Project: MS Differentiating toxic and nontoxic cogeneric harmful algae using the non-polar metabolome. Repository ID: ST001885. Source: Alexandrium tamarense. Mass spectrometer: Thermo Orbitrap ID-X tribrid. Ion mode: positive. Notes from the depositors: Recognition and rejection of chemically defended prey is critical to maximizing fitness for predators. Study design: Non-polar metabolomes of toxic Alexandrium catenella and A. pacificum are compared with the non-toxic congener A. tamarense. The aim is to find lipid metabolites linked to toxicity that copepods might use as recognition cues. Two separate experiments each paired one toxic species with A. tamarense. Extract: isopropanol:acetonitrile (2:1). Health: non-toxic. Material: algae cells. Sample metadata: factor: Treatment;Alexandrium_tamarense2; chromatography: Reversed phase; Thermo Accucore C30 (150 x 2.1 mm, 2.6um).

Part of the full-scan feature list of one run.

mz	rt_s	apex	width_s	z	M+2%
907.917	523	8.0e5	4	1	-
1028.864	524	1.5e6	3	1	-
754.729	524	1.4e6	4	1	-
820.812	524	1.1e6	4	1	16
1072.927	525	3.2e6	4	1	29
1007.804	525	2.9e6	4	1	27
1086.943	525	2.3e6	4	1	29
1123.888	525	2.1e6	9	1	-
1046.911	525	2.6e6	4	1	37
981.788	525	2.4e6	4	1	23
808.776	525	2.1e6	5	1	22
1060.927	525	2.1e6	4	1	32
1189.010	525	1.3e6	11	1	30
1203.026	525	8.4e5	11	-	-
926.854	525	7.9e5	6	1	20
878.854	525	7.7e5	3	1	19
478.389	526	5.3e6	12	-	-
806.760	526	1.2e6	4	1	9
1070.932	526	1.1e6	5	1	-
1196.975	526	1.0e6	9	-	-
1026.849	526	2.4e6	4	1	-
492.405	526	2.3e6	11	1	-
1173.903	526	1.3e6	9	-	-
1215.026	526	8.7e5	7	1	51
1220.979	527	9.9e5	10	1	-
936.838	527	7.6e5	4	-	-
369.352	528	3.5e6	3	1	-
1194.964	528	3.2e6	16	1	-
1042.901	528	2.7e6	7	1	23
479.392	528	1.6e6	11	1	-
1149.903	528	1.4e6	8	1	-
392.288	528	1.4e6	23	-	-
719.574	528	1.1e6	3	1	-
1416.159	528	1.1e6	3	1	59
1239.026	528	9.1e5	8	1	-
860.807	528	1.7e6	4	1	21
1174.907	528	1.1e6	8	1	-
1253.042	528	8.0e5	5	1	-
1229.042	528	7.4e5	6	-	-
1000.833	529	4.2e6	4	1	-
952.833	529	1.1e6	4	-	-
1573.387	530	1.3e6	3	1	90
984.896	530	1.2e6	4	1	24
905.757	530	9.6e5	3	1	-
996.896	530	8.2e5	4	1	27
1147.966	530	7.8e5	8	-	-
970.880	530	2.2e6	4	1	-
1547.371	530	8.7e5	3	1	-
904.833	531	4.3e6	5	1	18
908.807	531	1.7e6	6	-	-
1740.524	531	1.8e6	3	1	56
1759.570	531	1.1e6	3	1	74
1714.509	532	3.5e6	4	1	64
1733.554	532	9.4e5	3	1	-
949.744	532	7.7e5	4	1	-
903.811	533	2.2e6	5	1	-
1715.544	533	1.7e6	4	1	-
1741.559	533	1.5e6	3	1	89
909.810	533	1.4e6	6	-	-
918.849	533	1.1e6	6	1	-
848.844	533	1.0e6	8	1	-
577.519	533	3.3e6	5	1	-
932.864	533	1.8e6	6	1	-
952.869	533	1.6e6	6	1	-
1241.063	533	1.3e6	3	1	31
891.812	533	1.3e6	4	1	-
1665.528	533	1.3e6	3	1	109
917.828	533	8.7e5	4	1	-
1691.542	533	7.9e5	3	1	74
551.503	534	2.0e6	4	1	-
778.765	534	1.6e6	9	-	-
892.833	534	1.5e6	4	1	-
173.449	534	1.3e6	5	-	-
963.905	534	9.6e5	6	-	-
966.885	534	9.5e5	7	1	-
923.729	534	7.6e5	5	-	-
1657.522	534	6.1e6	4	1	69
1688.493	534	3.1e6	5	1	71
906.849	534	2.6e6	5	1	-
879.821	534	2.1e6	3	1	-
1719.574	534	1.7e6	3	1	47
1662.478	534	1.2e6	3	1	58
1796.608	534	1.1e6	3	1	-
887.746	534	9.4e5	4	1	-
902.854	535	1.2e6	5	1	-
1769.589	535	1.1e6	4	1	102
1497.355	535	9.1e5	4	1	65
908.864	535	4.7e6	5	1	25
962.854	535	3.6e6	4	1	29
1096.947	535	1.7e6	4	1	35
829.726	536	2.6e6	4	1	22
956.900	536	1.9e6	4	1	31
1020.932	536	1.5e6	4	1	32
941.793	536	1.2e6	4	1	32
970.916	536	1.1e6	4	1	-
822.755	536	8.3e5	3	-	-
1006.916	536	2.7e6	4	1	26
910.822	536	2.6e6	4	1	-
1068.917	536	2.5e6	23	-	-
1026.848	536	2.0e6	4	1	31
1311.172	536	1.9e6	4	1	56
664.603	536	1.3e6	4	1	-
779.768	536	1.1e6	4	-	-
891.778	536	7.8e5	4	1	-
1002.848	537	5.3e6	5	1	27
1044.917	537	7.5e5	6	1	-
978.864	538	3.5e6	4	1	27
1191.026	538	1.6e6	8	1	43
830.796	538	1.3e6	5	1	-
905.836	538	8.6e5	4	-	-
1249.010	538	7.5e5	6	1	48
1175.919	539	3.2e6	7	1	39
1125.903	539	2.5e6	7	1	31
1069.920	539	1.6e6	24	1	-
1205.041	539	1.1e6	7	1	37
996.895	539	9.2e5	4	1	-
1255.057	539	1.1e6	8	1	47
931.773	539	8.6e5	4	1	-
1241.042	540	1.7e6	8	1	42
804.781	540	4.4e6	5	1	14
874.859	540	2.6e6	4	1	20
888.874	540	1.8e6	4	1	20
1020.917	540	8.5e5	6	1	31
742.650	541	1.2e6	4	1	19
878.796	541	9.8e5	4	1	26
809.736	541	8.9e5	4	1	14
1231.057	542	8.4e5	10	1	-
884.807	542	2.1e6	4	1	-
1217.042	542	1.3e6	8	-	-
1151.919	543	2.1e6	9	1	-
1099.888	543	1.3e6	9	1	22
1201.934	544	2.2e6	12	1	37
938.854	544	1.4e6	4	1	16
1267.057	544	1.2e6	10	1	36
1281.073	544	8.0e5	10	1	54
1094.932	544	4.9e6	13	1	-
928.833	545	5.3e6	5	1	14
982.916	545	2.3e6	4	1	20
983.804	545	2.1e6	6	1	31
917.793	545	9.6e5	5	1	21
1218.045	545	9.0e5	9	-	-
1165.010	545	8.4e5	12	-	-
1048.927	545	2.8e6	4	1	29
1062.943	545	2.1e6	4	1	29
996.932	545	1.5e6	4	1	23
1584.218	545	1.0e6	5	1	43
907.773	546	4.7e6	6	1	20
864.802	546	2.6e6	4	1	19
1072.947	546	1.3e6	4	1	-
957.788	546	6.3e6	5	1	20
1036.927	546	5.9e6	4	1	30
1837.616	546	1.5e6	4	1	83
1887.631	546	8.1e5	3	1	91
1158.958	547	1.8e6	5	1	46
930.849	547	1.1e6	6	1	24
808.776	548	3.2e6	4	1	19
1072.946	548	1.3e6	3	-	-
862.822	549	6.3e6	4	1	18
1222.995	549	4.8e6	16	1	39
926.817	549	2.1e6	5	1	-
1044.917	549	1.8e6	5	1	-
852.838	549	1.6e6	4	1	29
932.901	549	1.3e6	5	1	18
1177.935	549	9.8e5	10	1	29
1227.950	549	7.9e5	16	1	56
1172.979	549	5.3e6	11	1	-
787.715	549	1.5e6	4	1	16
866.854	549	1.4e6	4	1	19
1168.030	549	1.1e6	10	1	-
1030.880	549	9.5e5	4	1	24
946.917	549	8.9e5	4	1	21
836.807	550	6.1e6	4	1	18
1199.997	550	8.0e5	3	-	-
1175.998	550	7.7e5	7	1	-
1070.932	550	3.3e6	8	1	-
1101.903	550	2.0e6	7	1	-
1150.986	550	1.6e6	5	-	-
906.885	550	1.6e6	4	1	21
920.901	550	1.1e6	4	1	26
1181.042	550	8.8e5	9	1	-
1075.888	550	8.7e5	7	1	-
841.762	550	7.5e5	4	1	31
1153.934	551	1.3e6	5	1	30
1167.026	551	1.2e6	9	-	-
834.791	551	5.7e6	5	1	-
1098.955	551	1.6e6	9	-	-
1009.820	551	7.7e5	4	1	46
839.747	551	7.5e5	4	1	-
904.869	552	8.7e5	4	1	-
1059.835	552	7.6e5	4	1	37
413.266	552	1.0e6	9	1	-
888.838	553	4.2e6	4	1	19
958.916	553	9.0e5	4	1	27
1156.984	553	9.5e5	8	1	-
972.932	553	7.4e5	4	1	23
1128.922	554	1.6e6	15	1	-
1249.011	554	1.2e6	13	1	-
1500.253	554	8.9e5	3	1	67
761.621	554	8.3e5	4	1	15
279.159	554	8.2e5	33	-	-
